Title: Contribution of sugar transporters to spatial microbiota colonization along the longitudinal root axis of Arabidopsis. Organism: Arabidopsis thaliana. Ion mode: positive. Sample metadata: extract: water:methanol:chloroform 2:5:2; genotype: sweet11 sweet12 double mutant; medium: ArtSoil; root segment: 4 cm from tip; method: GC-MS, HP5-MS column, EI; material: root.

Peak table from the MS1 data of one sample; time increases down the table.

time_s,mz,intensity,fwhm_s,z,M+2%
595,198.2,5.7e3,2,1,7
595,98.1,5.6e3,2,-,-
595,97.1,5.2e3,2,-,-
595,126.0,5.0e3,2,-,-
595,141.1,4.3e3,2,-,-
595,112.1,4.1e3,2,-,-
595,140.1,3.1e3,1,-,-
595,154.1,2.8e3,2,-,-
595,155.1,2.3e3,2,-,-
595,169.1,2.0e3,2,-,-
595,228.1,5.7e3,2,1,-
595,89.0,4.0e3,2,-,-
595,82.0,1.9e3,1,-,-
595,157.0,2.6e3,2,-,-
595,173.0,1.8e3,2,-,-
596,142.1,2.8e3,2,-,-
598,228.0,2.0e3,2,-,-
599,337.1,3.7e3,2,1,-
599,153.0,2.2e3,1,-,-
599,181.0,3.4e3,2,-,-
599,156.1,2.8e3,2,-,-
599,248.9,2.4e3,1,-,-
599,250.9,1.8e3,2,-,-
600,191.0,7.6e3,2,1,23
600,133.0,4.3e3,2,-,-
600,205.0,3.7e3,2,-,-
600,445.1,3.7e3,2,1,13
600,339.0,3.4e3,2,1,28
600,261.1,3.2e3,2,1,28
600,157.0,2.7e3,2,-,-
600,265.0,2.4e3,1,-,-
600,323.0,2.3e3,2,-,-
600,443.1,1.2e4,1,1,-
600,158.0,2.6e3,2,-,-
600,239.0,4.5e3,2,-,-
600,254.1,4.0e3,1,-,-
600,85.1,3.1e3,6,-,-
601,146.1,3.5e3,3,-,-
601,209.0,1.8e3,3,-,-
602,72.1,1.0e4,2,-,-
602,143.1,5.5e3,2,1,-
602,103.0,3.7e3,2,-,-
602,71.1,3.1e3,5,-,-
602,95.0,2.5e3,2,-,-
602,145.1,1.2e4,2,-,-
602,114.1,7.5e3,2,-,-
602,128.1,4.9e3,2,-,-
602,303.1,2.5e3,2,1,-
602,219.1,2.1e3,2,-,-
602,111.0,5.3e3,2,-,-
603,115.0,2.4e3,4,-,-
603,213.0,5.5e3,2,1,-
603,243.1,4.1e3,1,-,-
603,169.0,3.5e3,2,-,-
603,215.0,2.2e3,2,1,-
603,100.0,2.5e3,2,-,-
603,139.0,3.8e3,2,-,-
604,181.1,2.2e3,2,-,-
604,156.0,1.9e3,1,-,-
604,220.1,1.1e4,1,1,12
604,130.0,7.4e3,2,-,-
604,275.1,1.8e3,2,1,-
604,101.9,2.4e3,2,-,-
604,154.1,2.3e3,2,-,-
605,83.0,2.1e3,3,-,-
605,129.1,6.3e3,2,-,-
605,159.0,4.0e3,1,-,-
605,97.0,2.3e3,2,-,-
605,125.0,1.8e3,2,-,-
605,141.0,3.7e3,2,-,-
605,125.1,2.0e3,2,-,-
605,104.0,1.8e3,2,-,-
608,70.0,1.9e3,3,-,-
608,97.0,2.2e3,2,-,-
608,141.1,2.6e3,2,-,-
608,143.0,3.4e3,2,-,-
609,229.0,4.9e3,2,1,14
609,113.0,1.7e3,3,-,-
609,71.1,3.6e3,3,-,-
610,85.1,4.0e3,3,-,-
610,114.1,5.4e3,2,-,-
610,72.0,3.8e3,2,-,-
612,373.1,7.7e3,2,1,18
613,129.0,2.6e3,2,-,-
613,130.0,8.2e3,2,-,-
613,160.1,1.6e4,2,1,5
613,117.0,5.6e3,2,-,-
613,116.1,5.0e3,2,-,-
613,245.0,2.6e3,1,1,-
614,227.1,2.1e3,1,-,-
614,102.0,3.7e3,2,-,-
615,125.0,1.8e3,2,-,-
616,258.1,3.1e3,1,1,10
616,243.0,2.0e3,2,-,-
616,228.0,3.1e3,2,1,-
617,189.0,1.7e3,2,-,-
617,174.0,4.6e3,2,1,13
617,248.1,4.1e3,2,-,-
619,85.1,2.1e3,3,-,-
619,71.0,2.1e3,3,-,-
620,129.1,2.5e3,2,-,-
620,257.0,1.7e3,2,1,-
621,133.0,4.2e3,2,-,-
622,350.1,2.0e3,1,1,-
622,182.0,1.8e3,1,-,-
623,142.0,2.2e3,2,-,-
623,129.1,2.6e3,2,-,-
623,185.1,1.7e3,1,-,-
624,218.1,1.1e4,2,1,10
624,227.1,3.6e3,1,-,-
624,228.1,2.0e3,2,1,-
626,257.1,4.7e3,2,-,-
627,142.0,3.3e3,2,-,-
627,283.0,1.9e3,2,1,-
627,85.1,4.4e3,2,-,-
627,71.1,3.4e3,2,-,-
627,99.0,1.9e3,2,-,-
628,258.0,2.4e3,1,1,9
629,228.0,1.9e3,1,-,-
631,132.0,5.9e3,2,-,-
631,129.0,4.9e3,2,-,-
631,201.1,2.6e3,2,1,29
631,185.0,2.0e3,2,-,-
631,83.0,1.9e3,3,-,-
631,117.0,1.4e4,2,1,-
631,145.0,2.6e3,2,-,-
631,146.0,1.8e3,1,-,-
632,187.1,1.9e3,2,-,-
632,142.0,4.2e3,1,-,-
633,99.1,3.0e3,3,-,-
633,71.1,8.2e3,2,-,-
633,85.1,5.8e3,3,-,-
633,113.1,2.4e3,3,-,-
634,70.1,2.5e3,3,-,-
634,103.0,3.2e3,2,-,-
634,115.0,2.1e3,4,-,-
634,82.0,1.9e3,2,-,-
634,195.1,1.7e3,2,1,-
634,184.0,4.2e3,2,1,15
634,224.0,1.0e4,1,1,8
634,283.1,6.7e3,2,1,13
634,337.1,4.1e3,1,1,13
634,352.1,2.9e3,2,1,11
635,157.0,5.3e3,1,1,-
635,111.0,2.2e3,2,-,-
635,83.1,2.0e3,3,-,-
635,129.0,6.8e3,2,-,-
636,209.0,2.9e3,2,1,-
636,252.0,2.6e3,2,-,-
636,128.0,3.5e3,2,-,-
636,141.0,2.3e3,2,-,-
636,243.1,1.9e3,1,-,-
638,187.0,2.3e3,2,-,-
638,146.1,2.8e3,2,-,-
638,188.0,2.0e3,2,-,-
638,221.0,2.7e3,2,1,16
638,262.0,2.6e3,1,-,-
638,87.0,1.7e3,2,-,-
638,350.1,1.6e4,1,1,18
638,133.0,3.9e3,2,-,-
638,160.0,1.9e3,3,-,-
640,142.0,1.7e3,2,-,-
640,281.0,3.0e3,4,-,-
641,91.0,1.9e3,2,-,-
642,141.1,1.9e3,2,-,-
643,255.1,7.8e3,2,1,26
643,71.1,5.6e3,2,-,-
643,72.1,5.6e3,2,-,-
646,281.0,3.6e3,2,-,-
646,326.9,2.4e3,2,1,28
647,139.0,2.8e3,2,-,-
647,229.1,2.4e3,2,-,-
647,415.0,2.0e3,1,-,-
647,503.1,1.7e3,1,-,-
647,211.0,1.4e4,1,1,9
647,253.0,4.9e3,2,1,22
647,133.0,3.3e3,3,-,-
647,243.0,2.6e3,1,-,-
647,227.0,2.4e3,1,1,-
647,225.0,2.2e3,2,-,-
648,179.0,3.3e3,2,1,-
649,142.0,6.1e3,2,1,-
649,85.1,5.7e3,3,-,-
649,283.1,3.2e3,2,1,11
649,206.0,5.1e3,2,-,-
649,337.1,2.2e3,2,1,13
649,352.1,2.0e3,2,1,22
649,68.0,1.7e3,1,-,-
650,100.0,2.9e3,2,-,-
650,243.0,2.0e3,2,1,-
650,113.1,2.2e3,3,-,-
650,84.0,1.9e3,3,-,-
650,326.9,1.8e3,2,-,-
651,71.1,5.7e3,3,-,-
652,131.0,8.6e3,3,1,-
654,325.0,6.2e3,2,1,-
654,250.9,2.3e3,2,-,-
654,419.0,1.8e3,1,1,-
654,399.0,1.3e4,2,1,-
654,221.1,1.3e4,2,1,18
